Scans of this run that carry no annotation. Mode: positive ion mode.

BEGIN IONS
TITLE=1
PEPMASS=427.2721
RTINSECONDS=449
347.3120 100
151.0954 85
348.3199 67
200.0939 52
347.2618 45
425.2000 45
304.2946 41
253.1880 40
286.8419 37
312.7407 36
END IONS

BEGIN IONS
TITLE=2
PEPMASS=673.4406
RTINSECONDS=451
337.1012 100
673.4395 80
362.3002 52
311.2537 31
161.9397 29
329.6544 29
378.2486 28
258.1559 28
334.1653 27
337.2467 26
END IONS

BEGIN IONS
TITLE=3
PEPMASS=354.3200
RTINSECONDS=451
354.3215 100
313.2889 97
339.2930 82
265.2490 78
321.2811 76
335.7571 76
157.1182 68
111.1139 66
343.0355 66
331.3089 65
END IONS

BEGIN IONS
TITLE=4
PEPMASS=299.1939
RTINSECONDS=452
299.1925 100
297.3361 44
167.1499 37
109.1028 35
123.1153 35
282.2831 35
145.1244 33
131.0832 32
273.1389 32
137.1332 30
END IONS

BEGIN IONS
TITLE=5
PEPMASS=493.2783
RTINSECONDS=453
413.3239 100
414.3266 18
491.3235 11
415.3286 10
455.4317 8
281.1406 7
237.2171 6
262.2563 5
413.1937 5
413.3854 5
END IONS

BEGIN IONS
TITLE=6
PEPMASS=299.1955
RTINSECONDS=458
299.1964 100
253.2099 10
135.1177 7
155.8066 5
235.2011 5
145.9577 5
219.2065 5
215.0201 5
121.1047 5
153.1251 4
END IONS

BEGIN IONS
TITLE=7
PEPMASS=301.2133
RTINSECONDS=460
299.1937 100
127.1124 29
135.1177 29
299.1547 27
151.1440 24
203.1808 24
96.0608 23
272.2451 22
284.2874 22
217.1882 21
END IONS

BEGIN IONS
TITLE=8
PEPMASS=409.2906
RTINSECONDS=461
409.2909 100
394.3975 38
299.1935 34
225.1623 22
317.1960 22
206.1193 22
265.1234 16
300.2091 16
393.3115 15
344.8193 14
END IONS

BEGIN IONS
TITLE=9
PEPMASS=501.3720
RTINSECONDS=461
501.3785 100
499.3944 68
499.3643 54
483.8231 46
169.1123 41
244.2246 35
485.3434 35
499.2539 34
498.3500 33
484.3749 32
END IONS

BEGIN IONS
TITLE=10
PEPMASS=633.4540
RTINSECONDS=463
633.4536 100
631.3871 40
631.4339 40
630.4221 38
611.4003 35
300.1949 33
539.0494 33
393.2203 31
275.0666 29
299.1785 29
END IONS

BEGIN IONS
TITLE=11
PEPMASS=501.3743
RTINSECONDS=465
501.3766 100
499.3828 7
499.3682 6
454.2515 5
109.1049 5
375.0276 5
368.2135 4
433.2971 4
362.3818 3
380.2725 3
END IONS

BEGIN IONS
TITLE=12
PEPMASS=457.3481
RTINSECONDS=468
457.3452 100
455.3250 11
177.0825 10
215.8991 9
394.6935 9
199.1465 8
411.1972 8
183.0812 8
107.0831 8
322.2525 8
END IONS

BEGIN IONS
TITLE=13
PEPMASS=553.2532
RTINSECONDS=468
553.2582 100
526.5255 37
481.7973 32
263.1173 28
551.3569 26
551.4215 23
487.9813 22
155.0842 22
313.2059 22
402.4777 22
END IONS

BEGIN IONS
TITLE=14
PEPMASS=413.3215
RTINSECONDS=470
413.3243 100
332.1424 18
321.2210 18
233.2251 16
302.2331 16
373.3069 16
295.1266 15
396.4118 15
270.3174 14
187.1106 14
END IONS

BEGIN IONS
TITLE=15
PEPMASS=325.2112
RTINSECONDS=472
325.2093 100
279.2390 66
195.1807 26
135.1174 24
136.1210 23
147.1114 22
257.1177 21
103.0903 20
251.2347 20
281.2469 20
END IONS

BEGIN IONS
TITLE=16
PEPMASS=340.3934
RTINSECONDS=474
340.3904 100
163.0732 17
338.1088 11
279.2316 11
253.0745 9
145.8710 9
325.2179 9
207.7768 8
153.1053 8
105.0335 8
END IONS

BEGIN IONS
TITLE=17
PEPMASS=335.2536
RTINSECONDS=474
335.2526 100
149.0177 17
318.2848 17
333.2770 16
146.9620 16
293.8935 15
198.7789 15
223.8289 14
316.9156 14
333.1882 14
END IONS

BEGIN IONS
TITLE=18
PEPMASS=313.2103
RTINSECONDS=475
313.2120 100
149.0714 14
97.0995 14
105.0377 13
311.2161 13
86.0112 12
109.0988 11
254.9465 11
196.1753 10
234.2386 10
END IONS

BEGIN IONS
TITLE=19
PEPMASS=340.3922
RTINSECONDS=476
340.3925 100
338.1077 16
163.0796 14
322.3926 9
303.3313 8
230.1353 8
105.0290 7
303.3001 7
304.1604 7
159.8649 7
END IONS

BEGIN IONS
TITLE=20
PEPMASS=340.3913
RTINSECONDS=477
340.3955 100
338.1046 29
279.2300 20
196.1837 14
321.3187 13
240.9141 12
322.7322 12
325.2723 12
280.2374 11
166.1387 11
END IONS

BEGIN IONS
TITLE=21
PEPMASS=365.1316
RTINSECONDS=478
365.1351 100
226.9669 7
235.8437 6
275.7078 6
158.9678 6
281.3413 6
243.0939 5
363.2508 5
88.9374 5
363.1758 5
END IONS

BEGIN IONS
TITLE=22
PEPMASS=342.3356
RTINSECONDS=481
340.3896 100
342.3337 77
163.0726 18
324.3219 17
301.2100 16
197.1991 12
255.2732 12
197.0734 11
258.2487 11
137.0631 11
END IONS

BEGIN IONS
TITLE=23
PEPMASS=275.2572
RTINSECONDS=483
257.2491 100
259.2443 22
205.2024 22
111.1117 21
140.1208 20
159.1429 20
273.1104 20
201.1879 17
258.2538 17
173.1474 15
END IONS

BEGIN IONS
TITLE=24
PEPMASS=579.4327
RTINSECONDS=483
577.3666 100
276.1598 84
552.3876 75
573.8991 63
577.4006 60
178.1221 56
232.1316 55
124.0475 53
237.1774 52
254.1414 50
END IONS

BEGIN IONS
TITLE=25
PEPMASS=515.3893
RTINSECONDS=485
515.3937 100
513.3497 69
223.1445 38
417.9407 37
397.3434 36
509.9655 36
133.0847 34
407.8262 31
239.2329 30
217.1146 29
END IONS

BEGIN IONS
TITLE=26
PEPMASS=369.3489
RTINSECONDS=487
147.1152 100
108.0884 51
109.1059 50
121.1014 47
138.8281 47
143.0838 44
149.1331 44
288.2766 43
247.2442 42
287.2737 42
END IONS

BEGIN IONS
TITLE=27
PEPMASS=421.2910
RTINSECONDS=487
421.2911 100
200.1814 19
364.3202 17
306.7510 17
150.9308 16
418.7707 16
167.0810 15
340.2213 14
405.3054 13
419.2881 13
END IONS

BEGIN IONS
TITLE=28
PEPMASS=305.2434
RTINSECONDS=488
305.2395 100
123.1206 39
165.1266 32
266.1091 28
287.1156 25
223.1654 15
261.1743 5
END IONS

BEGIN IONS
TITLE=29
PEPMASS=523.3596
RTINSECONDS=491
523.3534 100
521.3406 63
270.2320 37
509.3496 34
521.4050 32
327.2379 25
284.2760 23
507.4019 23
137.1331 21
161.0950 20
END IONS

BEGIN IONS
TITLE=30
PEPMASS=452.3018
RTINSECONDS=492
452.2978 100
441.3035 22
449.3473 22
245.1395 20
99.0863 20
171.1213 20
381.2794 18
217.1263 17
411.1649 16
187.1513 15
END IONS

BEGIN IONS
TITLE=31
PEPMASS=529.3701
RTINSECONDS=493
529.3689 100
527.3645 45
270.2386 41
225.1081 35
195.0641 35
247.1035 33
493.3557 31
280.2701 30
119.0818 29
174.1285 28
END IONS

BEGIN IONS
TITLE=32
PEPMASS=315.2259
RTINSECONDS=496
315.2261 100
273.2873 41
272.2675 39
196.9203 35
277.2234 34
111.0848 31
89.8614 27
236.2473 24
END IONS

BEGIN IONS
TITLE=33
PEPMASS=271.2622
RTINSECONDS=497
271.2613 100
201.2591 33
109.1009 29
84.9365 28
97.1014 26
137.1381 18
181.1570 18
223.0705 17
103.0724 11
END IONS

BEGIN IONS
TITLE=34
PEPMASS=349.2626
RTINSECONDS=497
299.8195 100
346.9959 89
287.0316 76
320.2928 69
177.0060 67
161.0726 52
307.6658 52
347.2444 52
306.2674 48
307.8962 43
END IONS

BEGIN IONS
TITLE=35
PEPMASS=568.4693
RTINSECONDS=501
551.4760 100
357.3325 64
226.9524 63
551.4464 63
552.4545 62
133.0828 54
355.2529 50
467.3297 50
158.9601 46
209.1219 44
END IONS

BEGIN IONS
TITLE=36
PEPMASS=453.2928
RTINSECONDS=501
451.3440 100
128.8755 70
224.1479 58
133.1078 54
111.0827 51
412.2560 50
451.2827 50
450.7422 49
212.0419 47
121.0973 46
END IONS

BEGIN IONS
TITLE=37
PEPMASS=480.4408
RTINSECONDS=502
465.3140 100
477.3348 79
402.4105 75
250.2142 74
252.2332 74
424.3293 74
223.1359 68
375.3751 63
352.9009 58
363.0456 56
END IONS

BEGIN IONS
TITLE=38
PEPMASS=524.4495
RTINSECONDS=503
507.4252 100
184.8869 60
508.4253 51
295.1643 41
509.4256 39
161.1155 34
478.4225 34
134.0878 34
133.0872 32
283.1722 32
END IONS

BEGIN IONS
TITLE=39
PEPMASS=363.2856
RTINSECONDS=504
363.2855 100
158.9680 34
277.8170 29
202.1468 27
319.9885 27
348.4324 24
164.0799 23
338.0416 18
219.1286 18
338.1660 18
END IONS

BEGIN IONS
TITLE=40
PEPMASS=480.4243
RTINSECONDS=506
239.1494 100
463.3971 88
464.4126 53
196.9735 52
196.1197 47
229.0799 40
118.0916 39
381.3183 37
443.7263 37
213.1188 35
END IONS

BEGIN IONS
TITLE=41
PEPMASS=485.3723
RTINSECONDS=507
483.3769 100
300.3022 31
469.0267 28
425.9258 28
482.3639 27
452.3410 25
467.0976 25
327.2026 25
144.8130 24
163.1175 24
END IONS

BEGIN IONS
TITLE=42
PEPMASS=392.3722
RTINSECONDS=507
375.3444 100
151.0947 37
376.3486 27
167.0382 23
353.2002 19
225.2608 18
133.0849 18
141.1645 18
227.2607 17
305.2060 16
END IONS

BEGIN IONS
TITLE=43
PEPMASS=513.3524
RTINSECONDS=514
297.2179 100
513.3549 79
123.0414 44
165.1006 32
268.1188 30
318.7955 30
298.2226 28
355.2558 26
397.2619 25
447.2991 24
END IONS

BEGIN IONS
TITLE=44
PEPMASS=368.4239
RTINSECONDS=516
368.4238 100
366.1378 27
152.0480 9
324.0701 8
329.2439 8
178.8482 7
327.3029 7
325.3110 7
310.9591 7
324.3210 7
END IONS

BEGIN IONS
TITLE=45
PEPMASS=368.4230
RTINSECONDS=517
368.4234 100
366.1373 11
130.8462 4
282.0921 4
358.0524 4
330.2294 4
320.7997 4
252.8811 4
325.3144 4
241.2780 4
END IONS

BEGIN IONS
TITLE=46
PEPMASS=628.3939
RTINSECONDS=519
598.3982 100
598.8961 63
628.3962 44
625.9196 17
599.3881 17
626.8860 10
609.3937 9
624.8495 9
626.3712 9
198.9556 8
END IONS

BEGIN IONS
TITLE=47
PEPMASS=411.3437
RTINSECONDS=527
411.3459 100
206.7686 7
195.1787 6
147.1168 5
159.1160 5
89.9086 5
191.1731 5
252.3031 5
146.1912 4
205.0835 4
END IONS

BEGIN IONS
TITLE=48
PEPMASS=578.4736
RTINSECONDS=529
578.4771 100
576.4272 10
277.2103 7
408.2452 7
565.3998 7
511.2979 6
575.4347 6
123.1186 6
575.4166 6
576.8781 6
END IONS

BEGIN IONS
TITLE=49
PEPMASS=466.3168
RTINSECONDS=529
466.3167 100
226.9475 20
329.6918 16
451.3048 16
145.1366 15
309.1655 13
217.0799 10
426.4644 10
463.8258 10
252.2904 10
END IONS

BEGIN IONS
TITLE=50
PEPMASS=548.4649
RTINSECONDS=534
548.4595 100
545.6911 23
482.3959 22
546.0352 22
407.2072 19
481.3997 18
289.2372 17
185.1363 16
427.2321 15
483.3887 15
END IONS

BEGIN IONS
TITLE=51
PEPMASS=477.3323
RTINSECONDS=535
477.3320 100
411.2052 10
253.2738 10
224.1207 9
457.3064 9
283.6857 9
475.2750 9
475.3201 9
135.0550 8
95.0819 8
END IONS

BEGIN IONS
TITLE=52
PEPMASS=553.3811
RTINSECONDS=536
553.3809 100
550.6208 15
276.1567 14
219.2046 14
550.7009 14
551.8724 13
272.1953 13
551.0410 12
283.2668 12
443.2846 11
END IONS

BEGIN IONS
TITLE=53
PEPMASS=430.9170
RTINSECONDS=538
226.9519 100
362.9274 22
294.9392 21
429.3718 18
318.8743 16
156.0201 15
164.9833 14
137.0936 13
428.3191 13
404.0206 12
END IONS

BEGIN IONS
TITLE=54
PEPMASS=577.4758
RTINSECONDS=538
577.4840 100
295.2256 48
575.4570 44
133.9379 28
164.9220 27
574.3546 24
575.8505 24
439.8595 24
157.0984 23
370.8764 23
END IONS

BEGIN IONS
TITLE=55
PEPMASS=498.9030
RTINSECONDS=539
226.9527 100
294.9391 46
362.9274 44
497.3643 43
109.0632 35
263.1591 34
475.4526 33
189.8318 30
362.9747 30
430.9384 29
END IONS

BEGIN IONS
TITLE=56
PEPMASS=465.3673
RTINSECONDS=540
465.3708 100
463.3344 15
306.2077 10
411.9120 9
427.9649 8
329.2394 8
386.1713 8
172.9461 8
95.0839 8
331.1562 7
END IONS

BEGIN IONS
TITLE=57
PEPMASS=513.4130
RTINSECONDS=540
513.4138 100
306.8894 12
337.2252 9
362.9314 9
379.9231 9
363.0793 9
381.2861 9
466.0349 8
509.7361 8
275.2678 8
END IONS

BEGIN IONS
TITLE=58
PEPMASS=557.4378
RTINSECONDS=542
557.4389 100
328.7664 23
177.0904 20
255.2192 20
525.3113 19
137.9525 19
554.5593 18
153.8251 17
430.9427 17
555.4752 16
END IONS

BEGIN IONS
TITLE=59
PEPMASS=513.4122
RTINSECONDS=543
513.4064 100
267.1652 52
510.8196 42
236.1244 36
511.3370 36
226.9543 35
270.9097 34
495.3647 31
239.8458 29
243.9329 27
END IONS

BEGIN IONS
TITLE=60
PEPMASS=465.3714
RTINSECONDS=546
465.3703 100
226.9458 14
463.2214 13
327.2243 12
463.3474 12
349.9312 11
158.1357 11
184.1118 10
463.2813 10
196.9454 9
END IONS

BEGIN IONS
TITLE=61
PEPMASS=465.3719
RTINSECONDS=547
463.4134 100
226.9403 96
364.6891 90
463.2677 90
399.1745 86
378.1292 82
297.6999 78
292.9524 76
463.1735 75
158.9700 71
END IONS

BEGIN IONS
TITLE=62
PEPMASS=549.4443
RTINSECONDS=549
549.4465 100
298.3423 43
534.4868 36
200.9595 32
509.2574 31
458.2178 30
547.8694 30
345.1995 27
469.1552 24
237.1501 24
END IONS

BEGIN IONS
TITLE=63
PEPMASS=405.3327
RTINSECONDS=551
405.3310 100
157.0882 14
227.9537 14
387.3295 12
403.2164 12
268.9540 11
337.1156 11
403.3163 11
335.0718 10
403.3443 10
END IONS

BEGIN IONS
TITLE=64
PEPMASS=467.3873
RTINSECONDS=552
465.3714 100
467.3846 84
288.1713 59
465.3236 55
324.8365 52
465.4357 47
221.1741 41
193.1199 36
465.1747 32
462.8296 27
END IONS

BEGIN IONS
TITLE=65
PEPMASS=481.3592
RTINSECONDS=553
442.2997 100
367.2888 98
442.0360 98
365.2854 95
394.3330 93
380.2818 90
366.2822 80
440.8902 80
479.2397 78
424.3278 76
END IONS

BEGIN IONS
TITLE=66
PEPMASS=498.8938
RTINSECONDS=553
226.9530 100
495.3461 37
250.2448 36
362.9266 36
381.2386 34
158.9703 33
367.1631 33
497.2838 33
357.2126 29
496.3877 29
END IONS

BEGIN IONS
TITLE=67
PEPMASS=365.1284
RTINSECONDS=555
226.9510 100
217.1729 23
226.9990 21
158.9609 19
292.9178 18
243.1046 18
195.0444 17
294.9383 17
317.9646 17
253.8725 17
END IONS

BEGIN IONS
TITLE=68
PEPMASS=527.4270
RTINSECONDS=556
527.4279 100
256.2790 10
252.1062 10
523.1919 10
242.9069 10
440.1012 9
252.8747 9
525.4205 9
320.8567 9
301.2126 9
END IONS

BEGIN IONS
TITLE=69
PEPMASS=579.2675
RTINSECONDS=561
164.9196 100
210.9294 44
142.9412 21
226.9486 19
577.4825 17
511.2862 17
212.9267 13
576.0832 11
514.3846 11
576.4915 11
END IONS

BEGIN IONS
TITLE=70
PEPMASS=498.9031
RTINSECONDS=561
226.9512 100
362.9249 32
497.3778 17
158.9802 15
90.9855 12
496.3274 12
492.2119 12
294.9443 10
365.1381 8
227.2665 8
END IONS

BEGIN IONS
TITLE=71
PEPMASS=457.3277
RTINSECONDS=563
457.3316 100
455.3299 49
329.2426 21
369.0461 21
313.2303 20
226.9511 19
379.0077 18
336.9508 16
455.1125 12
454.4461 11
END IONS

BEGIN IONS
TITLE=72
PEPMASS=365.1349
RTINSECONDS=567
365.1345 100
226.9502 24
320.0129 8
297.1131 7
252.2552 7
363.2502 6
232.8149 6
284.7799 6
158.9635 5
174.7938 5
END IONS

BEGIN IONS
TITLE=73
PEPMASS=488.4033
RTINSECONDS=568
488.4059 100
134.0301 15
240.2345 13
444.4005 13
426.8090 13
486.3485 12
120.9549 12
433.9398 12
485.3410 9
165.8538 8
END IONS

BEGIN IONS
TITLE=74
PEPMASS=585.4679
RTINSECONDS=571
585.4738 100
583.4478 25
329.2075 19
299.2547 19
518.4572 18
311.9293 18
571.4926 17
242.9231 16
243.9293 16
583.4984 16
END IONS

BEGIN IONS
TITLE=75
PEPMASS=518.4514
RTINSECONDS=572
518.4537 100
515.3657 38
516.3838 31
515.4154 23
516.3709 20
270.3170 16
157.9352 13
208.1728 13
235.1315 13
507.5724 12
END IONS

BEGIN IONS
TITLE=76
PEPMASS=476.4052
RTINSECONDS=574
476.4060 100
243.9409 42
473.3327 36
226.9421 33
150.0274 31
474.3508 31
433.1599 26
433.3297 26
474.2988 26
270.9717 18
END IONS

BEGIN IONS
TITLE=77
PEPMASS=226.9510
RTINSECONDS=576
158.9636 100
145.9503 25
226.9471 24
151.1438 15
159.9628 14
225.1862 14
172.9959 13
186.9772 12
143.9590 12
212.1055 9
END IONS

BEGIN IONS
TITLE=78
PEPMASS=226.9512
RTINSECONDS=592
158.9639 100
114.9672 39
109.1005 37
226.9485 30
110.0088 28
212.0268 26
80.9093 25
117.9765 20
225.1884 16
162.2032 7
END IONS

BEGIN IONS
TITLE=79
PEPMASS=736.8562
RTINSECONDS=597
226.9538 100
430.9086 69
733.5007 69
733.0028 52
678.5815 50
708.5146 50
694.7704 49
717.5123 47
713.8650 44
720.3942 44
END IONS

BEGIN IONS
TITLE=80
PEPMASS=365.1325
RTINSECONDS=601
241.8226 100
258.8538 81
105.0314 66
280.8368 64
END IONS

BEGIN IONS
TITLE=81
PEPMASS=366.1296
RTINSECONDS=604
225.0876 100
304.7472 96
243.0982 91
304.1499 82
308.2282 82
119.0842 80
324.3288 73
341.2289 71
299.1927 68
307.2017 68
END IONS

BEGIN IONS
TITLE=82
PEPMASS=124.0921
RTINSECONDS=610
124.0898 100
122.0914 24
87.0051 18
END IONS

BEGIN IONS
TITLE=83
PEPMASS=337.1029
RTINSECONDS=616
337.1031 100
323.3897 35
310.6784 29
299.3056 28
312.8573 28
292.9182 28
300.8744 28
252.8591 24
298.8719 24
230.8721 22
END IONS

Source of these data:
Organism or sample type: Homo sapiens
Instrument: maXis
Sample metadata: material: skin swab; extract: ethanol-water (1:1); method: electrospray ionization (positive), C18 reverse phase, maXis Impact; clinical group: healthy
Study: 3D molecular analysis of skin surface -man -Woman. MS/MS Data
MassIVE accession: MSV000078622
